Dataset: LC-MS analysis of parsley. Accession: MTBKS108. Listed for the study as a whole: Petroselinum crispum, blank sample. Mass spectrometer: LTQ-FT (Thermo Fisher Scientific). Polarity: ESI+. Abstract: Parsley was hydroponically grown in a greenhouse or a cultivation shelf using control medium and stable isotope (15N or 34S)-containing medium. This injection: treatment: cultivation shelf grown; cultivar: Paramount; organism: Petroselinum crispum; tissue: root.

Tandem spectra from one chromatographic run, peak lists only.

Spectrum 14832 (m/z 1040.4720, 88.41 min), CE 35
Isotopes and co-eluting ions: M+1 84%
> 1022.5856 <100>
> 893.5685 <72>
> 875.5437 <35>
> 619.2625 <27>
> 601.3594 <26>
> 911.5333 <18>
> 730.4409 <11>
> 748.3954 <10>
> 978.6450 <10>
> 800.4424 <9>
> 947.5189 <8>
> 403.3840 <8>
> 818.3291 <8>
> 292.2737 <7>

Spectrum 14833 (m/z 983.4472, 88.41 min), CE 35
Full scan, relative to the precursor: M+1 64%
> 965.4805 <100>
> 818.5099 <53>
> 836.4734 <50>
> 562.3942 <50>
> 966.5107 <46>
> 837.4178 <27>
> 819.4315 <16>
> 854.3431 <12>
> 544.3412 <11>
> 563.3792 <10>
> 691.3759 <9>
> 596.0906 <8>
> 404.3601 <7>
> 692.4880 <7>

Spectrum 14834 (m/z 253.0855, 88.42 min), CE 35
> 151.0151 <100>
> 235.1488 <92>
> 225.1412 <43>
> 238.1524 <24>
> 211.1518 <19>
> 195.0983 <16>
> 217.2367 <16>
> 147.0950 <15>
> 197.0818 <14>
> 169.1473 <13>
> 209.0399 <12>
> 193.1429 <12>
> 207.0923 <11>
> 177.0567 <10>

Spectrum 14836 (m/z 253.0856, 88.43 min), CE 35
> 151.0259 <100>
> 235.1269 <78>
> 225.2003 <35>
> 238.0606 <31>
> 211.1182 <20>
> 195.0451 <17>
> 207.0770 <16>
> 217.2349 <15>
> 197.1545 <14>
> 128.9791 <13>
> 147.0556 <11>
> 152.0111 <11>
> 169.1062 <10>
> 208.9892 <9>

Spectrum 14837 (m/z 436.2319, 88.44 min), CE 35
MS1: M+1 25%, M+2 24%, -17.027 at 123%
> 227.0558 <100>
> 419.4102 <89>
> 376.2899 <79>
> 404.0168 <60>
> 193.1890 <38>
> 392.2588 <30>
> 420.1760 <30>
> 375.6718 <24>
> 210.9452 <21>
> 391.3657 <14>
> 401.3989 <12>
> 377.3647 <12>
> 393.2939 <10>
> 165.9984 <9>

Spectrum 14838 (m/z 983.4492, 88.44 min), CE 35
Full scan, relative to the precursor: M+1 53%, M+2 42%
> 965.5239 <100>
> 836.3922 <48>
> 818.4456 <46>
> 562.3555 <45>
> 966.5254 <33>
> 837.6024 <24>
> 854.3088 <17>
> 819.6006 <12>
> 855.4053 <9>
> 493.2743 <9>
> 563.3330 <7>
> 707.3880 <7>
> 691.5819 <7>
> 560.4522 <6>

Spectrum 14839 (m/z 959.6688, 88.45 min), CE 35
> 941.8315 <100>
> 940.7466 <60>
> 642.7044 <34>
> 721.8241 <33>
> 736.9283 <30>
> 397.0433 <30>
> 877.8885 <28>
> 762.8492 <28>
> 786.5162 <27>
> 884.5906 <25>
> 915.6396 <23>
> 421.1214 <23>
> 899.9218 <22>
> 854.0530 <20>

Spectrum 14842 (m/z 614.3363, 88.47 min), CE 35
> 596.4566 <100>
> 595.4097 <56>
> 554.4417 <38>
> 604.7947 <21>
> 570.6511 <19>
> 545.3785 <19>
> 565.1053 <19>
> 550.4796 <16>
> 265.2466 <15>
> 542.7532 <15>
> 597.2832 <14>
> 553.2145 <14>
> 557.5939 <13>
> 473.3922 <13>

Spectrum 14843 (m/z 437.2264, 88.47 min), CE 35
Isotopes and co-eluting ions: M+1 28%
> 227.1488 <100>
> 376.2181 <85>
> 419.2800 <76>
> 403.9989 <67>
> 418.5136 <43>
> 420.0906 <38>
> 193.1606 <38>
> 392.3139 <25>
> 326.0374 <22>
> 211.1156 <20>
> 379.3556 <12>
> 264.0679 <10>
> 401.1335 <10>
> 267.2021 <9>

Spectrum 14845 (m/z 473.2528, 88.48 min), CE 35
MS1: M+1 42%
> 455.3723 <100>
> 381.4306 <51>
> 454.2138 <26>
> 439.3508 <26>
> 273.1045 <24>
> 315.2628 <22>
> 395.4197 <21>
> 399.4056 <21>
> 413.2008 <20>
> 193.2298 <20>
> 296.2953 <19>
> 423.2802 <19>
> 227.1119 <18>
> 367.4490 <16>

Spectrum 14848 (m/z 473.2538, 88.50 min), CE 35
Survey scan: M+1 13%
> 455.3593 <100>
> 381.3812 <69>
> 325.1682 <34>
> 454.3060 <34>
> 193.0304 <33>
> 439.3658 <30>
> 368.4193 <26>
> 423.4170 <24>
> 255.2507 <24>
> 245.1181 <23>
> 427.2121 <23>
> 217.0687 <23>
> 339.3153 <23>
> 395.2974 <22>

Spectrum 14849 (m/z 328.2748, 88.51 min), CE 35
> 310.2568 <100>
> 309.2638 <72>
> 234.1447 <9>
> 249.1366 <9>
> 129.0075 <8>
> 216.1162 <8>
> 214.1760 <7>
> 292.2132 <6>
> 227.1920 <6>
> 282.2106 <6>
> 299.3478 <6>
> 250.1971 <5>
> 155.0755 <5>
> 229.1404 <5>
